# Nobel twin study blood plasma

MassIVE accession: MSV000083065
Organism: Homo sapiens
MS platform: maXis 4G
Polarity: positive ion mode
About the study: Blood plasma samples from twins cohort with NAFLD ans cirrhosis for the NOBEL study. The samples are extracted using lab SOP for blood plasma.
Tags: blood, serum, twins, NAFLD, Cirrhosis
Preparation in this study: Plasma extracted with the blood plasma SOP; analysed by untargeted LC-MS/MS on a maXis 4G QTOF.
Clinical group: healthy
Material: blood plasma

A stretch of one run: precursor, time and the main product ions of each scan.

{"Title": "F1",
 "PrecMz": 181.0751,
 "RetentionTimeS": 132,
 "peakList": [[77.038, 63], [90.947, 63], [91.055, 61], [97.969, 57], [105.033, 999], [123.040, 52], [124.052, 77], [141.955, 141], [159.967, 222], [162.057, 49], [181.072, 245]]}

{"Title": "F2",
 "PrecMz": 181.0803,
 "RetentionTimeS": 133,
 "peakList": [[97.968, 127], [105.034, 999], [106.038, 129], [113.962, 52], [124.051, 163], [140.956, 44], [141.958, 97], [159.964, 58]]}

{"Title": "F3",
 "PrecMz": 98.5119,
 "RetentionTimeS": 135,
 "peakList": [[76.020, 89], [77.998, 111], [82.000, 85], [86.007, 194], [87.004, 999], [87.097, 111], [88.020, 113], [96.009, 317], [96.030, 121]]}

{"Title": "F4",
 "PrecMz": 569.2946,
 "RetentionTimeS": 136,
 "peakList": [[124.007, 142], [129.101, 387], [152.981, 198], [155.083, 195], [157.095, 133], [168.952, 142], [195.110, 223], [213.124, 164], [241.119, 198], [246.980, 216], [277.020, 136], [361.013, 136], [412.219, 216], [440.214, 396], [441.226, 291], [456.806, 148], [563.462, 155], [569.292, 999]]}

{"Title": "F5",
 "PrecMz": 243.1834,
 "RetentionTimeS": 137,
 "peakList": [[81.068, 117], [85.085, 31], [88.074, 34], [102.092, 710], [103.092, 66], [105.035, 61], [119.086, 32], [123.068, 32], [123.114, 48], [124.119, 44], [132.045, 38], [141.960, 68], [146.061, 72], [152.971, 31], [157.995, 30], [185.078, 38], [188.070, 122], [243.182, 999]]}

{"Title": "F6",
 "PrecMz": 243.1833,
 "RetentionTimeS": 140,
 "peakList": [[77.038, 166], [85.032, 145], [98.963, 138], [102.094, 559], [103.092, 276], [104.962, 145], [119.940, 138], [123.123, 170], [128.977, 159], [139.038, 145], [142.067, 149], [147.046, 131], [173.030, 149], [185.988, 128], [196.112, 135], [203.994, 163], [220.994, 128], [243.180, 999]]}

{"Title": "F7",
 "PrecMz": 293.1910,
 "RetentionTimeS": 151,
 "peakList": [[96.088, 80], [97.064, 80], [102.093, 517], [123.116, 367], [145.046, 195], [149.096, 89], [163.146, 99], [170.924, 87], [185.042, 87], [193.140, 999], [194.144, 127], [200.031, 87], [202.111, 339], [203.112, 223], [246.115, 89], [251.087, 153], [263.241, 94], [293.190, 721]]}

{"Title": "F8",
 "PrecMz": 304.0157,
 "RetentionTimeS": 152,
 "peakList": [[104.048, 439], [130.064, 999], [147.984, 637], [152.079, 417], [163.011, 626], [167.116, 582], [181.012, 516], [183.030, 417], [226.922, 527], [243.197, 417], [244.031, 450], [244.981, 922], [257.092, 417], [271.253, 439], [281.000, 582], [282.053, 461], [299.008, 582], [304.019, 736]]}

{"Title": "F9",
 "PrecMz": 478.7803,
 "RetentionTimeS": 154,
 "peakList": [[102.090, 179], [123.116, 131], [128.046, 77], [145.052, 90], [146.057, 92], [202.110, 79], [204.065, 100], [212.998, 81], [234.180, 111], [281.096, 88], [377.172, 85], [384.771, 999], [385.277, 442], [385.782, 200], [386.276, 81], [395.081, 83], [423.939, 113], [437.029, 83]]}

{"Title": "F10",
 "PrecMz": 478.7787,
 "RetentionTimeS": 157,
 "peakList": [[102.090, 318], [110.070, 169], [130.982, 149], [146.050, 173], [202.107, 193], [207.029, 153], [210.139, 177], [212.030, 165], [232.032, 149], [265.005, 173], [269.065, 161], [328.984, 157], [375.373, 173], [382.140, 153], [384.775, 999], [385.267, 649], [385.776, 169], [389.848, 185]]}

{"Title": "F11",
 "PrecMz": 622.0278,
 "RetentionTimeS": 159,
 "peakList": [[125.993, 40], [241.941, 37], [245.931, 52], [252.959, 36], [262.990, 44], [267.961, 32], [274.927, 36], [288.939, 39], [290.928, 47], [291.943, 44], [331.956, 50], [351.960, 41], [393.974, 40], [455.981, 36], [475.994, 69], [540.004, 110], [558.012, 33], [622.027, 999]]}

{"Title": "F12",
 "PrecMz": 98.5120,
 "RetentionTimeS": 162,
 "peakList": [[77.999, 280], [83.078, 88], [87.004, 999], [95.028, 49], [96.010, 47], [96.033, 79], [97.007, 95]]}

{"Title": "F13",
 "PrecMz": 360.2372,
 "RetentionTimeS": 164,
 "peakList": [[102.091, 377], [123.119, 230], [146.118, 730], [159.073, 101], [172.128, 274], [181.021, 98], [184.992, 96], [186.055, 89], [199.025, 98], [211.026, 122], [244.981, 139], [266.934, 89], [279.126, 108], [284.096, 86], [301.072, 624], [302.073, 137], [304.289, 113], [360.243, 999]]}

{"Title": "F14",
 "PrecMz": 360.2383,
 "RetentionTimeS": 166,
 "peakList": [[106.084, 62], [146.119, 88], [184.037, 125], [193.088, 74], [211.992, 85], [227.003, 106], [245.824, 74], [247.089, 72], [263.080, 111], [288.003, 67], [299.201, 92], [301.010, 95], [301.076, 999], [302.028, 65], [303.068, 111], [323.024, 67], [330.038, 97], [360.243, 205]]}

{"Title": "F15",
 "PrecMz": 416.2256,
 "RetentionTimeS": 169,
 "peakList": [[86.095, 121], [110.070, 133], [132.104, 172], [140.063, 183], [159.009, 124], [159.064, 181], [176.090, 164], [201.027, 127], [216.122, 251], [219.134, 195], [271.189, 155], [272.938, 138], [301.073, 152], [307.036, 144], [336.063, 135], [374.112, 178], [386.081, 150], [416.228, 999]]}

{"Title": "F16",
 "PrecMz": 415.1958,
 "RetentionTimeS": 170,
 "peakList": [[86.097, 835], [126.058, 233], [132.103, 634], [145.048, 374], [159.064, 242], [202.108, 474], [216.122, 547], [219.134, 999], [224.084, 214], [225.030, 219], [296.150, 470], [297.051, 292], [324.150, 406], [349.138, 255], [395.200, 246], [403.087, 219], [406.199, 465], [406.695, 278]]}

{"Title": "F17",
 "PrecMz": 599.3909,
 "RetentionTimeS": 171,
 "peakList": [[84.079, 51], [102.090, 180], [123.117, 111], [128.110, 56], [159.067, 182], [164.917, 53], [202.105, 68], [216.124, 140], [298.197, 162], [299.204, 68], [341.776, 51], [347.116, 53], [391.143, 51], [403.185, 64], [416.245, 99], [440.020, 53], [467.328, 52], [599.394, 999]]}

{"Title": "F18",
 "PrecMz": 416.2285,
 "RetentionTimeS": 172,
 "peakList": [[109.028, 61], [124.118, 53], [159.066, 329], [181.048, 102], [192.995, 55], [202.110, 72], [203.987, 66], [206.039, 51], [216.124, 493], [217.129, 187], [284.034, 58], [286.945, 54], [298.071, 82], [316.138, 61], [376.424, 79], [383.710, 97], [407.208, 58], [416.229, 999]]}

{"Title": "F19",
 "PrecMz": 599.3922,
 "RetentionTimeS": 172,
 "peakList": [[102.093, 323], [123.118, 174], [198.953, 89], [216.132, 114], [217.125, 85], [218.132, 95], [273.953, 74], [316.022, 81], [318.978, 126], [322.917, 101], [324.966, 77], [345.246, 91], [346.412, 87], [387.274, 93], [421.984, 108], [423.016, 105], [540.163, 81], [599.392, 999]]}

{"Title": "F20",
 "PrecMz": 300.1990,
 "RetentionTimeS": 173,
 "peakList": [[95.083, 54], [102.092, 284], [108.097, 34], [123.118, 219], [128.105, 44], [159.063, 100], [188.117, 38], [193.140, 831], [202.105, 134], [206.147, 54], [211.091, 47], [216.122, 178], [300.198, 999]]}

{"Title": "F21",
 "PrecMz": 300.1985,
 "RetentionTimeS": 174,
 "peakList": [[81.072, 54], [102.091, 299], [115.039, 82], [123.115, 198], [124.116, 51], [159.070, 109], [171.099, 53], [189.988, 56], [193.038, 57], [193.140, 999], [194.139, 71], [202.114, 150], [216.124, 214], [245.083, 60], [250.993, 53], [279.071, 50], [284.189, 107], [300.201, 764]]}

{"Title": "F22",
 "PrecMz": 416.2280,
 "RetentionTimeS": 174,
 "peakList": [[81.072, 77], [115.038, 70], [121.032, 80], [123.118, 104], [124.989, 68], [145.048, 85], [168.038, 77], [173.063, 72], [178.047, 99], [191.109, 68], [202.108, 723], [209.032, 66], [252.021, 70], [285.179, 65], [286.195, 72], [363.234, 75], [367.031, 63], [416.229, 999]]}

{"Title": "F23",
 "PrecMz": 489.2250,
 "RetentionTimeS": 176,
 "peakList": [[89.903, 143], [110.071, 577], [130.058, 126], [175.094, 147], [212.119, 269], [245.022, 150], [250.895, 136], [257.131, 304], [276.137, 185], [280.114, 178], [285.137, 807], [301.087, 140], [396.927, 129], [414.462, 164], [438.979, 196], [448.332, 140], [453.211, 143], [489.228, 999]]}

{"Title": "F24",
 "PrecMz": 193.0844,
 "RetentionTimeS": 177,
 "peakList": [[98.986, 230], [117.899, 101], [123.002, 194], [132.887, 194], [133.065, 510], [133.932, 259], [135.004, 259], [135.042, 647], [138.066, 252], [141.021, 273], [145.099, 208], [149.105, 165], [150.015, 295], [163.077, 223], [164.982, 330], [168.946, 230], [193.083, 999]]}

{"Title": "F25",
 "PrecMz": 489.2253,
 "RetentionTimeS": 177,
 "peakList": [[110.071, 873], [120.082, 117], [130.062, 124], [188.069, 97], [212.114, 90], [240.117, 87], [245.092, 81], [257.140, 417], [263.141, 92], [268.945, 85], [275.021, 85], [280.929, 83], [284.110, 87], [285.136, 559], [303.145, 90], [352.167, 168], [471.216, 186], [489.230, 999]]}

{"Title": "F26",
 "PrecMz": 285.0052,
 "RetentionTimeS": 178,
 "peakList": [[117.057, 417], [123.120, 84], [143.075, 303], [144.047, 68], [144.076, 63], [145.049, 76], [190.130, 64], [202.107, 77], [223.971, 162], [225.969, 666], [239.009, 96], [248.962, 63], [251.188, 54], [265.249, 58], [265.981, 248], [266.982, 140], [267.980, 999], [268.988, 138]]}

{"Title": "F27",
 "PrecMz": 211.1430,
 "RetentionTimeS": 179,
 "peakList": [[84.960, 144], [98.956, 156], [113.063, 160], [116.930, 128], [138.126, 112], [147.108, 208], [149.134, 232], [150.939, 120], [151.010, 136], [153.138, 88], [154.074, 108], [157.065, 180], [167.033, 124], [180.145, 248], [183.149, 132], [184.116, 132], [184.153, 148], [211.146, 999]]}

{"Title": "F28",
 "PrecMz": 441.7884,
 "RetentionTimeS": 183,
 "peakList": [[102.090, 192], [104.110, 83], [112.083, 88], [120.083, 104], [123.116, 99], [202.101, 139], [203.112, 106], [216.123, 204], [217.122, 104], [227.132, 88], [234.178, 90], [284.174, 92], [284.699, 102], [299.139, 238], [307.078, 88], [334.729, 143], [406.294, 102], [441.788, 999]]}

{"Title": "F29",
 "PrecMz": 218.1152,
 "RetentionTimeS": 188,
 "peakList": [[77.004, 66], [83.046, 90], [94.062, 86], [98.986, 65], [109.067, 93], [112.966, 72], [121.028, 92], [132.934, 97], [135.960, 90], [139.026, 70], [141.091, 131], [155.068, 101], [175.970, 86], [191.026, 65], [195.049, 66], [197.056, 88], [203.928, 66], [218.117, 999]]}

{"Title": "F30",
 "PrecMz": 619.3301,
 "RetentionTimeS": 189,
 "peakList": [[173.130, 448], [186.963, 318], [192.844, 350], [199.066, 448], [265.940, 318], [268.973, 337], [269.937, 610], [274.929, 610], [287.949, 363], [289.946, 454], [330.132, 409], [331.955, 688], [413.976, 493], [415.967, 500], [438.068, 396], [470.210, 415], [540.007, 999], [619.322, 759]]}

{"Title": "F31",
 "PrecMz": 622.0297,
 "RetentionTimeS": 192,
 "peakList": [[129.103, 51], [132.104, 68], [159.091, 29], [173.127, 41], [227.926, 26], [246.919, 32], [274.929, 41], [288.947, 27], [289.943, 38], [292.917, 32], [349.966, 25], [365.034, 23], [393.969, 28], [413.980, 24], [415.969, 37], [455.984, 43], [558.010, 23], [622.029, 999]]}

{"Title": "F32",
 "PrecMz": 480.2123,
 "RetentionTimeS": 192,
 "peakList": [[123.086, 171], [152.069, 195], [194.080, 192], [198.876, 138], [203.109, 210], [225.107, 165], [259.124, 153], [267.120, 582], [275.094, 171], [276.697, 147], [285.119, 225], [294.134, 201], [302.139, 219], [302.197, 141], [304.151, 147], [463.175, 177], [464.190, 174], [480.211, 999]]}

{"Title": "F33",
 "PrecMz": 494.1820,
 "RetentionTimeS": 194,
 "peakList": [[120.085, 82], [130.068, 59], [132.101, 65], [170.063, 67], [183.091, 61], [192.117, 132], [202.102, 59], [268.059, 70], [308.185, 63], [318.148, 999], [319.158, 254], [377.194, 85], [461.703, 61], [462.900, 61], [463.213, 63], [474.745, 61], [491.791, 147], [494.180, 421]]}

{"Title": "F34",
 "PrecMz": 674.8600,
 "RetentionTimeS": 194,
 "peakList": [[159.091, 535], [183.150, 195], [294.171, 243], [317.123, 190], [330.102, 203], [403.105, 177], [408.219, 252], [459.824, 292], [470.719, 181], [482.902, 177], [487.852, 177], [496.579, 203], [506.743, 283], [512.961, 203], [520.217, 217], [563.162, 190], [593.347, 203], [674.858, 999]]}

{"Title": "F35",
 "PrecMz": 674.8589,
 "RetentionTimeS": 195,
 "peakList": [[130.071, 206], [159.092, 345], [170.079, 199], [185.025, 195], [245.189, 245], [247.105, 156], [260.130, 295], [260.874, 160], [277.140, 260], [362.228, 206], [379.256, 174], [418.184, 185], [430.210, 167], [509.241, 160], [600.836, 160], [604.501, 188], [618.580, 174], [674.857, 999]]}

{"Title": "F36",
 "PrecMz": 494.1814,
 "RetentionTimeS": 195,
 "peakList": [[159.084, 114], [199.030, 129], [200.094, 139], [318.152, 999], [319.147, 172], [323.683, 182], [334.109, 139], [347.672, 139], [365.824, 121], [451.235, 124], [452.871, 129], [455.222, 108], [457.915, 182], [490.571, 108], [491.247, 161], [492.226, 164], [492.256, 124], [494.185, 282]]}

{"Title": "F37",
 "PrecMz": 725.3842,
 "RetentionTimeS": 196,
 "peakList": [[86.095, 320], [159.090, 205], [166.063, 122], [166.098, 114], [195.086, 125], [198.975, 94], [201.121, 96], [232.128, 116], [235.121, 98], [264.110, 127], [277.152, 93], [395.210, 93], [450.016, 94], [480.747, 153], [595.299, 100], [645.363, 329], [704.824, 98], [725.384, 999]]}

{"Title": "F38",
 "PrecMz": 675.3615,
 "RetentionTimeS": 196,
 "peakList": [[140.082, 375], [159.090, 500], [185.100, 358], [188.066, 341], [201.119, 416], [234.099, 325], [251.170, 341], [259.129, 383], [294.165, 508], [307.178, 424], [351.702, 458], [362.005, 466], [417.049, 541], [464.732, 999], [504.611, 333], [577.197, 333], [600.308, 358], [604.798, 400]]}

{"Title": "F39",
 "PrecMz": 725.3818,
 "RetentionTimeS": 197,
 "peakList": [[159.092, 175], [167.092, 141], [193.112, 131], [203.134, 151], [239.102, 209], [246.107, 279], [253.094, 141], [261.071, 148], [271.131, 151], [323.688, 135], [424.353, 138], [593.942, 178], [595.279, 151], [622.335, 135], [651.325, 185], [667.106, 141], [692.359, 141], [725.380, 999]]}

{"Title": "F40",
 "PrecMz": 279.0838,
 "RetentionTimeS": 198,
 "peakList": [[81.072, 122], [97.066, 119], [148.899, 52], [152.100, 65], [185.123, 62], [194.061, 48], [197.138, 51], [205.048, 98], [208.812, 70], [209.148, 62], [215.081, 64], [234.117, 111], [236.018, 65], [257.078, 46], [261.075, 288], [262.109, 46], [277.125, 61], [279.087, 999]]}

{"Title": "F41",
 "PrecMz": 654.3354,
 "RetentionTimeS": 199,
 "peakList": [[110.068, 194], [180.110, 91], [223.162, 133], [294.173, 107], [313.142, 91], [332.156, 83], [367.149, 81], [396.132, 97], [439.215, 176], [440.205, 174], [467.202, 178], [484.258, 97], [516.151, 95], [531.224, 91], [532.233, 83], [651.278, 164], [652.284, 133], [654.336, 999]]}

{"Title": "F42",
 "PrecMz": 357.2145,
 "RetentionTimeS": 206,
 "peakList": [[81.068, 89], [84.080, 118], [95.086, 105], [105.034, 99], [143.095, 380], [159.067, 112], [171.079, 114], [176.087, 196], [193.091, 91], [202.108, 134], [207.022, 89], [216.121, 310], [250.156, 999], [251.041, 111], [278.073, 99], [291.056, 120], [342.148, 122], [357.216, 495]]}

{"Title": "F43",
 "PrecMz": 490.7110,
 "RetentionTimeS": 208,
 "peakList": [[110.071, 79], [111.077, 68], [130.063, 63], [169.074, 62], [216.018, 49], [297.052, 44], [324.144, 50], [336.065, 46], [363.123, 45], [419.144, 47], [420.148, 60], [434.167, 77], [463.132, 45], [468.214, 87], [475.722, 57], [481.225, 55], [482.209, 57], [490.711, 999]]}

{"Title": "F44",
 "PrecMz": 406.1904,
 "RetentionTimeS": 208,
 "peakList": [[86.094, 88], [102.090, 70], [110.070, 148], [120.080, 62], [128.107, 527], [130.063, 58], [132.107, 60], [210.118, 65], [241.193, 60], [245.188, 405], [246.187, 118], [287.195, 999], [288.198, 188], [323.209, 118], [329.092, 55], [332.144, 77], [340.770, 58], [353.208, 67]]}

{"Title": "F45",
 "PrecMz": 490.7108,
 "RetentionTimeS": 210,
 "peakList": [[110.072, 334], [185.024, 119], [187.073, 116], [235.077, 106], [244.008, 101], [259.071, 149], [306.065, 109], [333.024, 106], [355.126, 185], [363.132, 106], [366.784, 104], [419.111, 126], [422.253, 124], [425.159, 121], [434.174, 192], [448.040, 101], [487.145, 106], [490.709, 999]]}

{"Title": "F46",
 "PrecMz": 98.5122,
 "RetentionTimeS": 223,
 "peakList": [[87.004, 719], [96.009, 999]]}

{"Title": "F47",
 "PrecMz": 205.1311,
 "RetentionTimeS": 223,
 "peakList": [[101.983, 21], [116.960, 30], [141.028, 39], [145.087, 23], [158.102, 30], [160.082, 21], [162.102, 27], [163.008, 33], [166.050, 33], [171.006, 21], [178.122, 439], [188.070, 32], [189.085, 29], [205.133, 999]]}

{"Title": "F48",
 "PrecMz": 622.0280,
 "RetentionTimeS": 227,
 "peakList": [[86.096, 38], [186.012, 46], [230.915, 36], [244.927, 53], [245.935, 58], [267.942, 69], [289.935, 89], [309.945, 41], [311.948, 56], [331.960, 71], [351.959, 49], [393.970, 62], [413.959, 43], [476.000, 42], [477.978, 64], [540.002, 151], [558.020, 82], [622.030, 999]]}

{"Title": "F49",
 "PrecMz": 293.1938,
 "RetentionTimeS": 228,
 "peakList": [[153.061, 516], [157.051, 360], [188.969, 185], [189.081, 200], [194.081, 345], [202.107, 225], [202.126, 396], [210.121, 207], [211.128, 999], [212.095, 556], [212.126, 243], [220.133, 846], [230.107, 868], [233.074, 193], [248.117, 356], [279.689, 639], [280.192, 352], [293.193, 174]]}

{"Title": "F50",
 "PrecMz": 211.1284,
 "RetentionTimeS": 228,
 "peakList": [[85.068, 134], [105.035, 353], [121.019, 88], [127.005, 86], [138.067, 92], [140.006, 72], [149.059, 999], [150.070, 90], [158.046, 123], [162.009, 86], [171.073, 97], [184.122, 105], [193.137, 72], [200.077, 119], [201.063, 101], [202.103, 75], [202.125, 97], [207.130, 143]]}

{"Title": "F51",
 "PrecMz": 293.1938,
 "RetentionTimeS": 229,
 "peakList": [[156.136, 220], [175.063, 195], [181.085, 188], [189.087, 184], [194.088, 478], [211.127, 747], [212.095, 999], [220.130, 641], [230.106, 988], [231.108, 202], [233.088, 251], [245.147, 184], [248.115, 719], [266.180, 177], [275.129, 365], [279.689, 996], [280.185, 269], [284.168, 205]]}

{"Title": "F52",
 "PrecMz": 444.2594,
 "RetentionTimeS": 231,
 "peakList": [[86.095, 72], [101.026, 51], [102.092, 49], [123.115, 117], [133.063, 56], [151.075, 69], [159.066, 71], [173.082, 166], [195.145, 54], [216.121, 307], [217.125, 98], [230.138, 396], [231.135, 89], [233.078, 382], [256.154, 65], [349.132, 51], [426.851, 52], [444.259, 999]]}

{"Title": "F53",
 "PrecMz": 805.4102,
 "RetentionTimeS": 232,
 "peakList": [[83.021, 187], [180.083, 166], [216.102, 406], [226.111, 177], [256.108, 170], [288.122, 149], [289.142, 156], [304.135, 170], [316.130, 201], [373.040, 184], [375.158, 166], [570.942, 173], [601.312, 156], [620.903, 163], [630.115, 160], [674.305, 160], [770.713, 170], [805.416, 999]]}

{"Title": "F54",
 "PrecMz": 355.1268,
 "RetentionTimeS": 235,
 "peakList": [[79.056, 137], [101.021, 137], [136.075, 146], [193.081, 174], [211.087, 146], [240.061, 112], [260.102, 118], [261.060, 146], [267.160, 128], [277.111, 128], [279.116, 137], [295.191, 190], [307.014, 118], [323.105, 999], [324.103, 143], [325.104, 140], [353.160, 146], [355.123, 765]]}

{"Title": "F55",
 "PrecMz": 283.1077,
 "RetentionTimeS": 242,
 "peakList": [[81.069, 166], [97.967, 147], [100.110, 144], [117.073, 144], [129.094, 147], [143.997, 124], [150.137, 124], [165.993, 176], [175.075, 121], [182.028, 114], [192.084, 134], [197.066, 144], [198.080, 209], [226.074, 581], [232.086, 140], [241.095, 999], [255.116, 147], [283.110, 891]]}

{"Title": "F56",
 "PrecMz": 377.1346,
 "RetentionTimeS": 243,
 "peakList": [[84.045, 521], [123.080, 426], [148.089, 478], [149.069, 565], [163.083, 469], [177.981, 452], [192.093, 426], [229.095, 443], [271.110, 565], [273.121, 408], [283.111, 443], [299.103, 791], [317.111, 643], [327.106, 417], [334.111, 452], [341.115, 565], [359.124, 999], [361.167, 452]]}

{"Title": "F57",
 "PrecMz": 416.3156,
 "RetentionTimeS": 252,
 "peakList": [[225.102, 76], [271.143, 122], [299.139, 999], [300.143, 171], [416.317, 330]]}

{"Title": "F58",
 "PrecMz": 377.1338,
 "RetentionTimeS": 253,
 "peakList": [[172.072, 153], [176.120, 136], [190.108, 150], [197.082, 146], [199.085, 282], [200.067, 171], [205.101, 251], [206.105, 258], [210.004, 174], [216.089, 146], [250.073, 164], [259.102, 153], [299.104, 178], [303.155, 153], [317.109, 174], [354.101, 139], [359.115, 153], [377.137, 999]]}

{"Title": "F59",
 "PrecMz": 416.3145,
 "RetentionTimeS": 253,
 "peakList": [[271.143, 129], [299.139, 999], [300.141, 173], [301.150, 59], [416.319, 145]]}

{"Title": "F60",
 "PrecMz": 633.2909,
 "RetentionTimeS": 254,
 "peakList": [[83.024, 217], [161.071, 127], [184.073, 138], [235.111, 133], [243.871, 150], [251.120, 265], [294.227, 127], [310.961, 116], [327.144, 116], [333.219, 121], [336.141, 127], [363.006, 124], [387.033, 116], [398.130, 116], [419.170, 119], [447.248, 130], [478.196, 999], [601.272, 277]]}

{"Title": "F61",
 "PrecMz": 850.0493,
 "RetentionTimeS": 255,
 "peakList": [[248.921, 293], [259.203, 135], [271.088, 141], [272.916, 141], [279.088, 128], [299.923, 279], [300.119, 145], [305.862, 124], [324.091, 165], [344.948, 124], [369.927, 128], [381.139, 141], [413.167, 148], [530.107, 138], [667.081, 128], [765.133, 128], [808.003, 999], [809.016, 212]]}

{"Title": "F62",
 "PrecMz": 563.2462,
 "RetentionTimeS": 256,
 "peakList": [[159.082, 96], [180.995, 115], [199.022, 300], [203.062, 115], [280.081, 120], [286.227, 103], [318.111, 115], [332.229, 120], [338.875, 98], [348.225, 125], [387.213, 449], [387.698, 98], [388.219, 113], [405.227, 113], [429.185, 120], [460.082, 113], [546.699, 98], [563.249, 999]]}

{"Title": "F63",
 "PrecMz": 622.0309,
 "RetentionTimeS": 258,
 "peakList": [[125.989, 51], [227.988, 43], [229.934, 48], [232.917, 45], [246.915, 56], [247.933, 43], [254.931, 70], [267.943, 47], [289.945, 45], [291.941, 58], [309.950, 47], [383.263, 45], [391.973, 74], [413.966, 43], [475.995, 56], [477.993, 46], [540.008, 103], [622.030, 999]]}

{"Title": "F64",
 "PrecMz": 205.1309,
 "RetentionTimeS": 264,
 "peakList": [[81.067, 100], [84.958, 119], [102.946, 108], [143.009, 134], [145.100, 137], [163.116, 215], [164.019, 130], [164.113, 141], [166.070, 130], [169.087, 89], [180.128, 100], [181.055, 108], [181.131, 97], [182.043, 126], [182.126, 137], [188.100, 134], [189.128, 123], [205.129, 999]]}

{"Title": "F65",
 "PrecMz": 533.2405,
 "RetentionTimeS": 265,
 "peakList": [[146.062, 176], [159.117, 171], [205.143, 208], [223.046, 185], [227.117, 282], [257.180, 204], [297.006, 180], [305.151, 500], [329.159, 236], [335.188, 208], [340.091, 231], [342.105, 180], [386.143, 194], [453.176, 240], [507.496, 204], [508.500, 240], [513.035, 199], [533.245, 999]]}

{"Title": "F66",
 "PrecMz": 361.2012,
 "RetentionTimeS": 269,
 "peakList": [[83.059, 120], [105.075, 123], [119.089, 150], [147.074, 111], [163.112, 200], [198.134, 135], [206.041, 120], [223.148, 141], [242.162, 129], [245.118, 135], [255.120, 123], [282.018, 123], [320.134, 141], [325.197, 129], [339.013, 123], [343.187, 120], [359.177, 147], [361.197, 999]]}

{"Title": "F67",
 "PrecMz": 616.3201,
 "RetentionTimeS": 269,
 "peakList": [[184.073, 999], [205.100, 337], [228.912, 516], [231.954, 278], [255.152, 298], [266.935, 324], [285.105, 311], [301.121, 298], [351.957, 450], [437.413, 304], [448.524, 284], [480.221, 337], [532.975, 344], [552.093, 311], [561.111, 337], [580.304, 390], [600.224, 596], [610.720, 278]]}

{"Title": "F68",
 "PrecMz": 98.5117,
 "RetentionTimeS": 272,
 "peakList": [[77.998, 315], [82.995, 87], [84.016, 124], [86.006, 93], [87.004, 999], [88.005, 214], [88.107, 51], [88.123, 48], [94.030, 141], [96.009, 540], [97.010, 70]]}

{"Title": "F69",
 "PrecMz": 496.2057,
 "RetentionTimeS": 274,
 "peakList": [[184.070, 175], [193.090, 131], [202.075, 146], [212.102, 155], [226.080, 202], [237.080, 122], [243.115, 274], [253.926, 164], [255.113, 181], [285.120, 158], [303.135, 999], [309.131, 119], [399.142, 155], [414.334, 187], [443.109, 137], [459.157, 131], [466.197, 128], [478.201, 128]]}

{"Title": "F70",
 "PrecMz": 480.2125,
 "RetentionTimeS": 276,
 "peakList": [[152.071, 476], [187.149, 117], [194.083, 397], [210.088, 157], [227.118, 110], [267.117, 119], [269.139, 137], [272.103, 132], [276.958, 115], [285.130, 110], [287.137, 522], [299.141, 999], [300.136, 150], [301.252, 115], [302.174, 461], [303.181, 214], [406.984, 112], [480.217, 792]]}

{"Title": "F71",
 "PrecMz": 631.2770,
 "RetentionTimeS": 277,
 "peakList": [[104.106, 205], [189.102, 294], [282.934, 261], [307.008, 233], [311.143, 257], [339.148, 290], [361.208, 205], [388.174, 350], [408.048, 257], [414.205, 243], [447.185, 999], [448.192, 490], [449.195, 243], [450.184, 238], [492.217, 420], [508.204, 336], [509.207, 388], [599.266, 210]]}

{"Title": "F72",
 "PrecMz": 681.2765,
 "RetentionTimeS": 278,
 "peakList": [[85.985, 168], [147.051, 205], [148.079, 177], [177.101, 330], [187.094, 208], [205.096, 174], [207.112, 263], [255.107, 272], [272.150, 220], [285.131, 192], [299.135, 208], [301.130, 250], [315.110, 180], [399.163, 177], [466.504, 162], [631.254, 183], [649.256, 999], [650.262, 470]]}

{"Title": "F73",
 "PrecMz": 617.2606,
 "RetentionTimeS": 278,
 "peakList": [[164.962, 306], [184.073, 719], [227.930, 221], [228.908, 196], [244.926, 200], [245.935, 293], [299.141, 230], [357.922, 191], [427.141, 208], [450.209, 213], [461.453, 225], [470.520, 200], [478.000, 272], [479.000, 191], [480.212, 999], [518.321, 230], [540.003, 298], [583.234, 204]]}

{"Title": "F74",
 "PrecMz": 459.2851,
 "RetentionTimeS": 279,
 "peakList": [[82.065, 252], [85.078, 129], [130.086, 180], [142.939, 221], [182.100, 158], [209.107, 192], [238.999, 135], [293.142, 132], [297.121, 183], [313.183, 142], [330.209, 205], [331.164, 189], [331.927, 158], [346.191, 154], [396.244, 158], [413.268, 205], [435.030, 132], [459.285, 999]]}
